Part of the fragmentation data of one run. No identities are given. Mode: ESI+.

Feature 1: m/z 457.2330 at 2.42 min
(437.238 25)
(436.234 81)
(409.240 10)
(408.240 40)
(340.186 6)
(324.154 10)
(323.151 56)
(306.135 6)
(305.139 21)
(299.175 6)
(288.113 11)
(267.132 9)
(266.129 51)
(249.103 14)
(245.136 11)
(244.134 62)
(230.122 18)
(229.156 7)
(229.123 73)
(227.107 23)
(215.144 26)
(212.112 6)
(211.113 20)
(186.092 10)
(184.121 11)
(183.118 100)
(155.098 32)
(147.081 32)
(130.056 13)
(118.092 29)
(116.076 6)
(110.077 49)
(86.103 10)
(84.051 13)
(72.088 6)
(70.072 21)

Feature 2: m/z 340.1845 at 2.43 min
(324.153 5)
(323.151 36)
(306.132 6)
(305.140 29)
(289.116 3)
(288.114 27)
(287.129 8)
(267.132 5)
(266.130 45)
(260.119 9)
(253.171 3)
(250.106 3)
(249.103 25)
(248.119 9)
(244.134 11)
(227.107 10)
(221.108 10)
(220.124 3)
(186.093 7)
(176.086 4)
(168.082 3)
(158.098 4)
(156.101 3)
(155.098 53)
(147.082 17)
(141.072 3)
(138.072 4)
(130.056 16)
(123.061 3)
(111.080 6)
(110.077 100)
(101.077 3)
(86.103 7)
(84.051 6)
(83.067 3)
(70.072 21)

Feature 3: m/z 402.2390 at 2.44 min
(402.240 4)
(400.241 4)
(289.155 4)
(272.131 6)
(270.186 7)
(232.136 14)
(229.120 4)
(225.165 5)
(215.144 3)
(215.107 10)
(201.129 3)
(198.138 3)
(197.135 3)
(187.114 3)
(183.121 3)
(173.135 4)
(172.121 4)
(171.118 43)
(158.102 4)
(157.138 5)
(157.103 26)
(143.123 17)
(134.069 5)
(133.067 100)
(130.112 6)
(129.108 66)
(127.091 3)
(116.039 4)
(110.077 7)
(87.061 5)
(86.103 48)
(84.087 4)
(84.050 3)
(73.092 3)
(72.088 30)
(70.072 5)

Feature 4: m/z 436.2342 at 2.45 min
(436.230 3)
(323.154 4)
(305.140 4)
(288.111 4)
(266.130 9)
(249.103 3)
(245.137 16)
(245.101 4)
(244.134 100)
(229.157 3)
(227.107 8)
(221.108 3)
(203.108 3)
(201.128 4)
(197.133 4)
(188.077 3)
(181.105 3)
(173.133 8)
(169.138 4)
(157.140 6)
(156.083 3)
(155.098 6)
(153.105 4)
(148.082 3)
(148.067 3)
(147.082 38)
(130.056 14)
(129.106 3)
(120.086 3)
(116.077 3)
(110.077 18)
(102.062 3)
(86.104 7)
(84.088 3)
(84.052 3)
(70.072 14)

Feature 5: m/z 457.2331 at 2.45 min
(437.238 29)
(436.234 100)
(409.242 14)
(408.240 48)
(373.203 7)
(340.184 7)
(324.155 10)
(323.151 71)
(305.139 24)
(299.177 8)
(288.114 17)
(271.181 8)
(267.132 13)
(266.129 64)
(249.103 18)
(248.118 6)
(245.138 14)
(244.134 79)
(230.122 19)
(229.123 40)
(227.107 35)
(215.144 62)
(213.092 8)
(211.113 13)
(201.128 10)
(186.093 11)
(183.118 48)
(155.098 39)
(147.082 45)
(130.056 18)
(129.108 7)
(118.092 18)
(110.077 69)
(86.103 15)
(84.051 13)
(70.073 33)

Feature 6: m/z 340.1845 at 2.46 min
(324.154 5)
(323.151 38)
(306.131 6)
(305.140 31)
(289.116 5)
(288.114 29)
(287.130 9)
(271.182 3)
(267.133 6)
(266.130 50)
(260.119 8)
(253.171 4)
(250.106 3)
(249.103 26)
(248.119 8)
(244.134 12)
(227.108 10)
(221.108 8)
(220.123 3)
(186.093 9)
(176.087 4)
(168.082 4)
(158.098 4)
(156.101 4)
(155.098 56)
(147.082 17)
(141.072 3)
(138.072 4)
(130.056 17)
(111.080 6)
(110.077 100)
(101.077 4)
(86.103 8)
(84.051 6)
(83.067 3)
(70.072 21)

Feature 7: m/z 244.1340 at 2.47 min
(244.132 6)
(226.128 4)
(202.114 4)
(198.135 4)
(197.132 13)
(183.116 7)
(169.141 4)
(151.130 5)
(147.121 6)
(147.082 42)
(130.091 9)
(130.056 80)
(129.108 8)
(129.074 5)
(120.088 26)
(115.094 6)
(110.077 13)
(103.060 5)
(102.096 7)
(101.078 8)
(86.102 22)
(84.087 28)
(84.051 42)
(70.072 100)

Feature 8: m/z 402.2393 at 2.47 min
(402.241 2)
(385.213 2)
(289.155 6)
(272.128 5)
(270.186 4)
(242.190 3)
(232.134 14)
(225.160 2)
(215.107 9)
(197.137 2)
(187.112 5)
(173.134 3)
(172.120 4)
(171.118 53)
(158.102 3)
(157.102 21)
(143.123 19)
(134.067 5)
(133.067 100)
(130.110 4)
(130.055 2)
(129.108 55)
(116.040 3)
(110.077 6)
(87.060 3)
(86.103 45)
(84.086 3)
(84.051 2)
(72.088 15)

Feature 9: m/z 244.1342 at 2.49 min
(217.140 5)
(198.139 4)
(197.133 16)
(169.126 4)
(156.082 5)
(155.085 4)
(147.116 6)
(147.081 38)
(141.106 5)
(130.092 14)
(130.056 86)
(129.109 16)
(129.070 5)
(120.086 26)
(112.090 4)
(111.082 4)
(110.076 12)
(103.061 5)
(101.078 5)
(98.071 5)
(95.068 6)
(86.103 28)
(84.088 35)
(84.051 32)
(70.073 100)
(68.057 7)

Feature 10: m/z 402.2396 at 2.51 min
(289.157 6)
(271.146 2)
(270.187 5)
(232.134 14)
(225.165 3)
(215.109 7)
(172.122 4)
(171.118 49)
(157.103 17)
(143.124 17)
(134.070 4)
(133.067 100)
(130.111 3)
(129.108 53)
(116.040 4)
(110.077 3)
(87.106 2)
(87.061 6)
(86.103 37)
(72.088 22)

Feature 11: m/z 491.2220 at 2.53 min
(427.224 6)
(410.200 2)
(409.214 3)
(392.185 2)
(296.130 2)
(263.075 14)
(246.049 8)
(244.134 9)
(230.164 15)
(229.160 100)
(221.065 4)
(215.145 3)
(203.107 2)
(199.077 6)
(183.155 9)
(183.053 8)
(182.050 67)
(181.066 5)
(176.043 3)
(171.082 22)
(164.040 5)
(157.066 3)
(154.056 7)
(153.073 4)
(148.049 2)
(147.082 3)
(136.045 6)
(101.029 5)
(86.103 2)
(70.072 12)

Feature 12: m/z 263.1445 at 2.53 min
(263.144 3)
(245.173 6)
(244.171 64)
(226.159 9)
(213.096 4)
(209.136 3)
(198.119 3)
(195.082 6)
(171.119 3)
(167.087 22)
(158.141 4)
(157.139 37)
(157.085 3)
(150.064 8)
(148.122 3)
(147.118 44)
(139.056 5)
(136.081 5)
(133.038 10)
(130.092 39)
(130.056 7)
(129.108 30)
(126.062 4)
(122.064 4)
(120.086 13)
(111.061 3)
(110.077 16)
(104.059 9)
(98.067 7)
(87.105 4)
(86.103 85)
(84.088 29)
(84.051 24)
(71.076 6)
(70.073 100)
(69.076 3)

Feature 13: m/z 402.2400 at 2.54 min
(402.238 2)
(289.157 5)
(270.187 4)
(232.135 13)
(225.166 3)
(215.108 7)
(172.122 4)
(171.119 46)
(157.104 17)
(143.124 21)
(134.070 5)
(133.067 100)
(130.111 4)
(129.108 49)
(116.040 4)
(110.077 2)
(87.107 4)
(87.062 6)
(86.103 41)
(72.088 22)

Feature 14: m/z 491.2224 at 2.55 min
(427.225 6)
(410.198 3)
(409.213 3)
(264.078 2)
(263.075 13)
(246.049 10)
(245.081 2)
(244.135 5)
(230.163 15)
(229.160 100)
(221.064 5)
(217.088 3)
(215.144 2)
(203.108 2)
(199.077 7)
(183.155 9)
(183.054 7)
(182.051 68)
(181.066 5)
(176.043 3)
(172.085 3)
(171.082 26)
(164.040 6)
(157.066 3)
(154.056 5)
(153.073 3)
(148.049 2)
(136.045 4)
(129.108 3)
(101.030 5)
(86.103 3)
(70.072 9)

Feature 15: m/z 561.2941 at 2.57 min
(457.242 5)
(456.253 10)
(429.242 8)
(411.230 15)
(358.168 13)
(357.183 15)
(344.163 22)
(343.167 96)
(330.173 7)
(326.141 24)
(316.157 9)
(315.172 8)
(312.161 9)
(298.146 11)
(245.083 24)
(244.099 52)
(243.140 12)
(231.103 13)
(226.089 10)
(225.130 6)
(219.139 16)
(217.124 24)
(217.089 8)
(216.104 16)
(215.143 25)
(215.111 17)
(214.124 100)
(203.109 9)
(197.134 11)
(197.098 20)
(186.130 15)
(169.103 15)
(106.056 6)
(102.061 7)
(86.103 13)
(72.088 13)

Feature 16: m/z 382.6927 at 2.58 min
(328.172 9)
(277.089 8)
(264.141 18)
(259.082 7)
(245.175 14)
(245.133 11)
(244.171 100)
(226.161 15)
(218.143 6)
(217.139 36)
(213.093 16)
(207.156 32)
(206.112 7)
(196.066 31)
(195.083 39)
(185.098 17)
(183.156 6)
(181.104 13)
(178.056 24)
(168.090 8)
(167.087 49)
(164.113 12)
(155.095 6)
(147.119 37)
(139.094 8)
(136.082 9)
(130.092 20)
(129.108 33)
(120.087 22)
(115.045 9)
(110.078 18)
(102.060 22)
(86.103 7)
(84.088 17)
(84.052 19)
(70.073 30)

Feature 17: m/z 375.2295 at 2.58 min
(279.138 10)
(270.186 5)
(262.148 5)
(245.082 5)
(244.136 9)
(243.139 7)
(235.149 9)
(234.136 7)
(233.135 43)
(217.088 33)
(205.125 11)
(199.185 8)
(197.134 10)
(187.115 6)
(182.051 14)
(172.067 4)
(171.119 49)
(171.083 5)
(157.103 32)
(154.055 7)
(148.068 4)
(143.123 20)
(136.082 85)
(132.108 12)
(130.111 8)
(130.055 8)
(129.108 100)
(120.087 9)
(116.077 29)
(110.077 9)
(102.062 32)
(86.104 79)
(84.087 6)
(84.051 21)
(72.088 29)
(70.072 23)

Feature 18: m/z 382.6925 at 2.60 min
(300.176 6)
(286.180 6)
(277.091 7)
(266.131 10)
(264.141 15)
(259.081 9)
(245.175 10)
(245.135 9)
(244.172 100)
(226.162 12)
(218.143 6)
(217.140 35)
(213.094 11)
(207.155 32)
(196.067 39)
(195.083 40)
(185.097 21)
(183.155 10)
(181.103 12)
(178.056 20)
(167.088 55)
(164.113 13)
(155.098 8)
(147.119 36)
(139.093 8)
(136.082 8)
(130.093 20)
(129.109 30)
(120.086 19)
(115.045 9)
(110.078 33)
(102.061 17)
(86.103 7)
(84.088 19)
(84.051 25)
(70.073 32)

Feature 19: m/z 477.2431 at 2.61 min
(413.247 4)
(376.197 3)
(312.198 5)
(249.097 19)
(245.085 4)
(231.102 3)
(230.164 14)
(229.161 100)
(217.089 5)
(214.059 26)
(203.108 4)
(201.130 4)
(188.044 4)
(185.098 7)
(183.155 3)
(173.134 3)
(168.071 19)
(167.088 5)
(158.107 4)
(157.103 34)
(152.072 3)
(151.069 37)
(150.061 33)
(141.073 3)
(132.108 3)
(130.056 3)
(129.109 6)
(124.045 6)
(113.077 3)
(110.077 4)
(102.062 3)
(101.078 3)
(86.103 6)
(84.051 4)
(74.068 4)
(70.073 10)

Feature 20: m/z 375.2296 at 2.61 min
(280.144 3)
(279.141 14)
(261.128 6)
(235.150 2)
(234.138 10)
(233.134 70)
(217.088 6)
(197.134 3)
(182.050 3)
(171.118 4)
(167.089 2)
(164.077 3)
(157.103 3)
(137.085 7)
(136.082 100)
(132.109 3)
(129.108 15)
(120.087 4)
(119.055 3)
(116.077 40)
(114.062 2)
(110.078 4)
(102.062 8)
(86.103 13)
(84.088 3)
(84.052 5)
(72.089 2)
(70.073 32)

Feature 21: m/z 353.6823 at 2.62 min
(328.120 4)
(261.205 3)
(261.096 12)
(260.203 28)
(256.136 3)
(245.082 24)
(242.194 3)
(234.106 3)
(233.102 23)
(227.073 13)
(217.088 17)
(202.134 3)
(201.130 25)
(199.077 18)
(188.080 17)
(181.068 14)
(175.096 32)
(173.097 4)
(170.070 4)
(156.107 5)
(155.088 11)
(148.123 4)
(147.119 61)
(141.109 4)
(131.096 3)
(130.092 50)
(129.108 30)
(128.096 7)
(127.093 100)
(110.077 4)
(104.059 34)
(102.062 10)
(86.103 29)
(84.088 28)
(84.052 8)
(82.072 8)

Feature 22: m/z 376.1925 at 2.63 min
(279.140 15)
(261.130 8)
(235.149 5)
(234.136 9)
(233.135 75)
(217.088 2)
(171.120 3)
(164.079 2)
(137.085 8)
(136.082 100)
(129.108 8)
(119.055 4)
(117.079 2)
(116.077 37)
(110.078 5)
(102.062 3)
(86.103 9)
(84.088 2)
(84.050 3)
(72.088 3)
(71.076 2)
(70.073 29)

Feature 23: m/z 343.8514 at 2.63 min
(341.188 11)
(288.158 8)
(274.162 4)
(266.168 8)
(249.141 5)
(245.174 5)
(244.172 33)
(240.133 9)
(229.124 16)
(226.162 8)
(217.138 7)
(201.130 22)
(195.119 5)
(195.083 6)
(187.113 6)
(184.114 5)
(183.119 32)
(173.135 6)
(167.089 8)
(155.100 7)
(147.119 28)
(141.108 5)
(139.093 5)
(130.093 17)
(129.109 47)
(120.087 19)
(118.093 9)
(111.080 8)
(110.078 100)
(102.062 15)
(86.103 21)
(84.088 37)
(84.051 15)
(83.068 5)
(72.089 14)
(70.073 30)

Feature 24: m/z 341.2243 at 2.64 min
(341.224 8)
(323.154 8)
(305.141 6)
(288.115 8)
(266.168 6)
(266.130 15)
(249.104 8)
(244.172 45)
(240.138 5)
(235.089 15)
(226.161 7)
(217.141 5)
(217.086 5)
(195.081 7)
(167.088 6)
(156.084 6)
(155.099 22)
(148.067 5)
(147.119 26)
(147.081 5)
(139.092 6)
(136.081 6)
(130.093 18)
(130.056 9)
(129.109 34)
(120.087 18)
(115.093 6)
(111.080 8)
(110.078 100)
(102.062 8)
(98.067 5)
(93.051 6)
(86.104 10)
(84.088 26)
(84.052 15)
(70.073 39)

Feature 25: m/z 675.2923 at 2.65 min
(675.294 3)
(435.206 5)
(431.221 4)
(417.195 4)
(407.211 3)
(344.153 5)
(334.157 2)
(333.155 16)
(332.152 100)
(322.121 7)
(314.141 5)
(304.111 4)
(298.146 2)
(246.087 3)
(245.083 26)
(244.136 10)
(236.101 2)
(235.098 22)
(227.073 6)
(217.089 8)
(199.077 3)
(186.101 2)
(185.099 20)
(157.104 10)
(148.067 2)
(70.073 6)

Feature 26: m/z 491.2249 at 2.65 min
(427.226 6)
(410.203 2)
(409.216 3)
(392.189 2)
(264.079 2)
(263.076 13)
(246.050 10)
(244.136 3)
(230.165 16)
(229.161 100)
(221.066 4)
(215.145 2)
(199.078 6)
(183.156 9)
(183.055 8)
(182.051 73)
(181.067 4)
(176.044 4)
(172.086 2)
(171.083 25)
(164.041 5)
(157.067 2)
(154.056 6)
(153.073 3)
(136.046 4)
(101.030 5)
(70.073 9)

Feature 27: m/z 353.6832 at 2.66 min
(262.146 6)
(261.099 11)
(260.205 26)
(245.083 20)
(235.125 6)
(233.101 15)
(227.072 13)
(217.089 15)
(215.147 7)
(213.095 7)
(201.130 32)
(199.077 15)
(197.135 7)
(188.081 14)
(185.098 8)
(181.069 16)
(175.124 7)
(175.097 26)
(173.100 7)
(155.092 15)
(147.118 62)
(136.083 10)
(130.093 57)
(129.109 59)
(127.093 100)
(120.087 22)
(115.093 6)
(110.078 37)
(104.060 39)
(102.062 14)
(86.103 50)
(84.088 47)
(84.052 25)
(82.073 10)
(72.088 6)
(70.072 23)

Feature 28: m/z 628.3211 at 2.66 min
(628.321 86)
(385.161 6)
(357.167 2)
(344.188 2)
(316.212 2)
(315.210 12)
(315.127 6)
(314.124 35)
(286.129 2)
(245.175 14)
(244.172 100)
(238.125 5)
(226.162 14)
(169.104 3)
(147.119 15)
(130.093 4)
(129.109 9)
(104.060 16)
(84.088 3)
(70.073 3)

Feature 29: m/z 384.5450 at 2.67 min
(363.185 28)
(345.175 8)
(315.160 13)
(314.659 40)
(300.154 7)
(267.134 8)
(266.132 60)
(259.143 29)
(249.106 21)
(244.173 27)
(237.133 15)
(235.126 25)
(221.110 6)
(217.128 18)
(208.115 6)
(207.156 18)
(207.131 18)
(199.115 7)
(196.068 9)
(195.083 13)
(183.156 17)
(181.104 10)
(178.057 6)
(167.088 15)
(166.068 7)
(164.114 8)
(155.100 48)
(147.120 11)
(129.109 7)
(120.088 6)
(111.081 7)
(110.078 100)
(102.062 6)
(101.078 19)
(84.052 22)
(70.073 39)

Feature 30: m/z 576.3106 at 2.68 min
(576.310 6)
(574.326 5)
(573.323 12)
(545.329 5)
(517.273 5)
(501.248 5)
(500.245 15)
(428.222 7)
(420.230 7)
(419.729 13)
(405.731 9)
(391.180 7)
(364.188 7)
(363.185 38)
(331.170 4)
(315.176 20)
(314.659 40)
(314.179 100)
(267.135 6)
(266.132 38)
(259.143 12)
(249.105 9)
(235.126 28)
(229.162 9)
(227.110 7)
(218.128 8)
(217.125 71)
(207.131 5)
(199.115 5)
(195.120 5)
(183.156 7)
(155.099 18)
(126.062 4)
(110.078 19)
(101.078 8)
(70.073 9)

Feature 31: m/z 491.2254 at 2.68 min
(427.227 6)
(410.203 3)
(409.216 3)
(392.190 2)
(263.077 14)
(246.050 9)
(230.165 16)
(229.162 100)
(221.066 4)
(199.078 6)
(183.156 8)
(183.055 7)
(182.052 69)
(181.068 4)
(176.045 4)
(172.086 3)
(171.083 24)
(164.041 5)
(157.068 2)
(154.057 6)
(153.073 3)
(136.046 4)
(101.030 6)
(70.073 8)

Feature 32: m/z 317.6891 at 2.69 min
(301.181 7)
(300.177 41)
(292.174 7)
(275.148 6)
(256.171 9)
(255.121 9)
(247.151 7)
(244.172 19)
(244.137 21)
(227.119 25)
(217.141 4)
(210.167 9)
(203.123 4)
(183.155 6)
(181.104 10)
(173.135 18)
(153.109 10)
(147.119 11)
(147.083 21)
(147.050 11)
(137.085 6)
(136.082 100)
(130.111 7)
(130.093 12)
(130.057 21)
(129.109 92)
(125.078 9)
(120.088 23)
(119.056 23)
(116.077 8)
(110.078 7)
(91.061 21)
(86.103 19)
(84.088 42)
(84.052 13)
(70.073 35)

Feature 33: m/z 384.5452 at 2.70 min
(363.186 26)
(345.175 9)
(315.161 13)
(314.659 40)
(286.183 12)
(267.134 8)
(266.132 59)
(264.142 15)
(259.143 29)
(249.105 20)
(244.173 70)
(237.133 16)
(235.126 23)
(226.162 11)
(217.137 30)
(213.094 10)
(207.131 17)
(196.068 27)
(195.083 33)
(185.099 14)
(183.156 26)
(181.104 16)
(178.057 18)
(167.089 38)
(155.100 50)
(147.120 32)
(130.093 15)
(129.109 16)
(120.088 15)
(115.046 9)
(110.078 100)
(102.062 14)
(101.078 18)
(84.088 12)
(84.052 29)
(70.073 56)

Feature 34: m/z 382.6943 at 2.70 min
(363.186 19)
(315.160 11)
(314.659 25)
(286.183 11)
(266.132 43)
(264.141 18)
(259.142 22)
(249.106 17)
(245.175 14)
(245.135 10)
(244.173 100)
(237.133 10)
(235.126 17)
(226.162 13)
(217.139 39)
(213.094 14)
(207.131 14)
(196.068 36)
(195.083 41)
(185.099 18)
(183.156 19)
(181.104 15)
(178.057 22)
(167.089 50)
(155.100 36)
(147.120 43)
(130.093 17)
(129.109 22)
(120.087 16)
(115.046 11)
(110.078 82)
(102.062 19)
(101.078 14)
(84.088 15)
(84.052 28)
(70.073 48)

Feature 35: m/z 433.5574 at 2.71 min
(414.171 16)
(413.169 73)
(391.181 23)
(388.679 43)
(388.178 100)
(374.180 25)
(363.185 44)
(356.178 18)
(349.170 42)
(333.162 18)
(332.660 47)
(324.148 24)
(314.179 20)
(310.150 79)
(296.167 18)
(294.127 17)
(285.109 85)
(278.150 39)
(276.117 22)
(266.132 35)
(235.126 34)
(221.111 77)
(217.125 77)
(207.131 30)
(204.084 19)
(199.115 20)
(193.115 25)
(183.156 29)
(181.104 16)
(166.068 20)
(155.100 26)
(110.078 97)
(101.078 45)
(86.103 21)
(84.052 35)
(70.073 70)

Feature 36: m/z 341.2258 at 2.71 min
(341.226 22)
(245.176 8)
(244.173 100)
(235.089 9)
(227.143 3)
(226.163 17)
(215.143 3)
(209.134 5)
(199.117 3)
(195.120 4)
(185.101 3)
(180.086 4)
(169.141 5)
(167.125 4)
(156.083 6)
(155.099 4)
(147.120 37)
(147.084 4)
(139.094 4)
(136.083 16)
(130.093 18)
(130.071 5)
(130.061 4)
(129.109 37)
(126.060 4)
(121.093 4)
(120.087 17)
(116.078 3)
(110.078 22)
(101.115 3)
(98.067 7)
(86.104 10)
(84.088 20)
(84.051 4)
(72.089 4)
(70.073 33)

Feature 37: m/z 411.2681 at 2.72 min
(214.133 12)
(213.131 100)
(199.151 3)
(171.156 11)
(129.109 5)
(116.077 17)
(72.088 6)
(70.073 12)

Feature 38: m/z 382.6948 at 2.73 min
(363.185 6)
(328.174 7)
(314.659 7)
(286.182 7)
(266.132 13)
(264.142 17)
(259.144 6)
(259.082 9)
(245.176 13)
(245.137 9)
(244.173 100)
(235.125 5)
(226.162 14)
(221.111 6)
(218.144 6)
(217.141 38)
(213.094 14)
(196.068 36)
(195.084 40)
(185.100 20)
(183.156 10)
(181.105 13)
(178.057 22)
(167.089 54)
(155.100 11)
(147.120 39)
(139.094 7)
(130.093 18)
(129.109 18)
(120.088 15)
(115.046 11)
(110.078 25)
(102.062 17)
(84.088 13)
(84.052 18)
(70.073 30)

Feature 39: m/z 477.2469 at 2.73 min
(413.248 4)
(376.199 3)
(369.221 4)
(312.199 4)
(250.101 3)
(249.098 21)
(230.165 16)
(229.162 100)
(215.063 4)
(214.061 29)
(210.130 2)
(205.072 3)
(188.045 4)
(185.099 7)
(183.156 4)
(169.075 2)
(168.073 23)
(167.089 4)
(158.107 4)
(157.104 39)
(152.073 4)
(151.069 42)
(150.062 36)
(141.073 3)
(139.094 2)
(124.047 6)
(113.078 3)
(101.078 3)
(74.068 4)
(70.073 10)
(69.041 2)

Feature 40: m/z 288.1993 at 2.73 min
(236.146 4)
(188.077 4)
(175.115 18)
(171.120 3)
(170.066 3)
(159.100 4)
(157.106 4)
(146.067 3)
(143.125 20)
(139.094 4)
(136.082 2)
(130.112 2)
(130.071 8)
(129.110 30)
(120.088 4)
(118.093 22)
(116.077 3)
(110.079 4)
(87.107 4)
(86.104 100)
(84.088 4)
(72.088 9)
(70.073 4)
(69.078 6)

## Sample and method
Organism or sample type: Staphylococcus aureus
Instrument: maXis
Preparation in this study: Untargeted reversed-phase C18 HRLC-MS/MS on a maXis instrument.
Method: RP-C18 untargeted LC-MS/MS, maXis
Medium: RPMI
Data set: UCSD U01 iARM Set01 COM01 RPMI Metabolomics Untargeted RP-C18
Keywords: UCSD U01
